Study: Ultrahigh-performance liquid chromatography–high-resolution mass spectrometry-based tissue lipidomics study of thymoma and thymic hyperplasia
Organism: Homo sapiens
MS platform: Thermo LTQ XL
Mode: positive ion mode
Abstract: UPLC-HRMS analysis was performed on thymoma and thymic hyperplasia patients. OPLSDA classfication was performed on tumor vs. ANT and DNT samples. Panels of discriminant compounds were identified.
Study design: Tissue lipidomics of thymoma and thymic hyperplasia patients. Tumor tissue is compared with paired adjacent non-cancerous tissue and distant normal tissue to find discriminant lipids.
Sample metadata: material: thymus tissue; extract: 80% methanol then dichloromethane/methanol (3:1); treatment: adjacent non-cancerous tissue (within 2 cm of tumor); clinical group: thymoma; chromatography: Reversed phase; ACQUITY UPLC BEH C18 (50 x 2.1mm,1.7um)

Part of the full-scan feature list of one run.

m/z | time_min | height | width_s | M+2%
378.999 | 5.48 | 1.0e4 | 11 | -
925.147 | 5.48 | 9.7e3 | 23 | -
356.939 | 5.48 | 5.6e3 | 13 | -
966.720 | 5.48 | 5.2e3 | 15 | -
790.557 | 5.48 | 4.4e3 | 11 | -
1020.769 | 5.48 | 3.5e3 | 15 | -
504.969 | 5.48 | 3.4e3 | 17 | -
978.757 | 5.48 | 3.3e3 | 18 | -
188.127 | 5.48 | 2.9e3 | 57 | -
113.107 | 5.50 | 5.4e4 | 127 | -
267.982 | 5.50 | 2.0e4 | 19 | -
338.341 | 5.50 | 1.8e4 | 11 | -
238.094 | 5.50 | 1.1e4 | 32 | -
677.556 | 5.50 | 7.7e3 | 11 | -
502.314 | 5.50 | 5.8e3 | 26 | -
318.942 | 5.50 | 5.2e3 | 12 | -
778.555 | 5.50 | 5.0e3 | 12 | -
818.588 | 5.50 | 4.6e3 | 14 | -
650.436 | 5.50 | 4.3e3 | 24 | -
820.783 | 5.50 | 4.1e3 | 11 | -
1026.741 | 5.50 | 4.0e3 | 12 | -
812.621 | 5.50 | 3.5e3 | 18 | -
398.986 | 5.50 | 3.4e3 | 10 | -
167.154 | 5.50 | 3.0e3 | 49 | -
305.078 | 5.50 | 2.9e3 | 7 | -
990.720 | 5.50 | 2.8e3 | 24 | -
250.956 | 5.52 | 7.4e4 | 83 | -
923.644 | 5.52 | 3.8e4 | 20 | -
384.934 | 5.52 | 1.8e4 | 9 | -
221.060 | 5.52 | 1.7e4 | 29 | -
487.037 | 5.52 | 8.7e3 | 11 | -
224.956 | 5.52 | 5.7e3 | 8 | -
800.577 | 5.52 | 5.5e3 | 18 | -
122.080 | 5.52 | 5.1e3 | 10 | -
194.060 | 5.52 | 4.8e3 | 65 | -
406.915 | 5.52 | 4.5e3 | 16 | -
191.085 | 5.52 | 3.5e3 | 42 | -
838.638 | 5.52 | 3.3e3 | 13 | -
984.733 | 5.52 | 3.3e3 | 15 | -
426.981 | 5.52 | 3.2e3 | 12 | -
623.606 | 5.52 | 3.1e3 | 12 | -
950.726 | 5.52 | 2.9e3 | 14 | -
384.346 | 5.54 | 5.2e4 | 17 | -
324.216 | 5.54 | 3.6e4 | 85 | -
283.018 | 5.54 | 1.0e4 | 14 | -
294.982 | 5.54 | 8.9e3 | 34 | -
460.267 | 5.54 | 8.5e3 | 167 | -
992.737 | 5.54 | 5.0e3 | 16 | -
518.913 | 5.54 | 4.0e3 | 12 | -
820.624 | 5.54 | 3.8e3 | 46 | -
768.596 | 5.54 | 3.5e3 | 12 | -
316.963 | 5.54 | 3.4e3 | 33 | -
1194.814 | 5.54 | 3.2e3 | 20 | -
1008.731 | 5.54 | 3.2e3 | 23 | -
307.054 | 5.54 | 3.1e3 | 23 | -
494.968 | 5.54 | 3.0e3 | 11 | -
287.073 | 5.54 | 2.9e3 | 19 | -
117.102 | 5.54 | 2.8e3 | 33 | -
806.567 | 5.55 | 3.5e4 | 11 | 14
494.563 | 5.55 | 4.2e3 | 13 | -
918.600 | 5.55 | 4.1e3 | 7 | -
143.081 | 5.55 | 3.7e3 | 22 | -
325.065 | 5.55 | 3.6e3 | 17 | -
522.884 | 5.55 | 2.8e3 | 18 | -
756.552 | 5.57 | 3.7e4 | 14 | 8
272.937 | 5.57 | 4.4e3 | 17 | -
994.751 | 5.57 | 3.9e3 | 23 | -
925.650 | 5.57 | 3.7e3 | 17 | -
129.102 | 5.57 | 3.7e3 | 24 | -
654.564 | 5.57 | 3.1e3 | 18 | -
172.096 | 5.57 | 3.0e3 | 62 | -
359.370 | 5.59 | 6.2e3 | 30 | -
198.702 | 5.59 | 5.1e3 | 10 | -
903.635 | 5.59 | 3.9e3 | 18 | -
998.710 | 5.59 | 3.8e3 | 15 | -
799.630 | 5.59 | 3.6e3 | 9 | -
1010.747 | 5.59 | 3.4e3 | 21 | -
218.211 | 5.59 | 3.3e3 | 23 | -
102.091 | 5.61 | 3.1e4 | 387 | -
827.661 | 5.61 | 2.1e4 | 10 | -
1024.726 | 5.61 | 3.8e3 | 15 | -
993.740 | 5.61 | 3.5e3 | 19 | -
429.211 | 5.61 | 3.0e3 | 8 | -
181.101 | 5.61 | 2.9e3 | 23 | -
644.544 | 5.61 | 2.9e3 | 5 | -
116.081 | 5.62 | 3.5e3 | 23 | -
634.622 | 5.62 | 2.9e3 | 54 | -
780.551 | 5.64 | 1.9e4 | 8 | -
703.572 | 5.64 | 5.3e3 | 14 | -
1052.757 | 5.64 | 3.2e3 | 23 | -
626.533 | 5.64 | 3.1e3 | 6 | -
762.562 | 5.64 | 3.1e3 | 12 | -
425.360 | 5.64 | 3.0e3 | 42 | -
901.631 | 5.66 | 4.9e4 | 14 | -
760.545 | 5.66 | 5.2e3 | 18 | -
796.627 | 5.66 | 4.2e3 | 26 | -
227.164 | 5.66 | 3.1e3 | 6 | -
907.257 | 5.66 | 2.9e3 | 22 | -
466.533 | 5.68 | 6.9e3 | 9 | -
916.147 | 5.68 | 2.8e3 | 13 | -
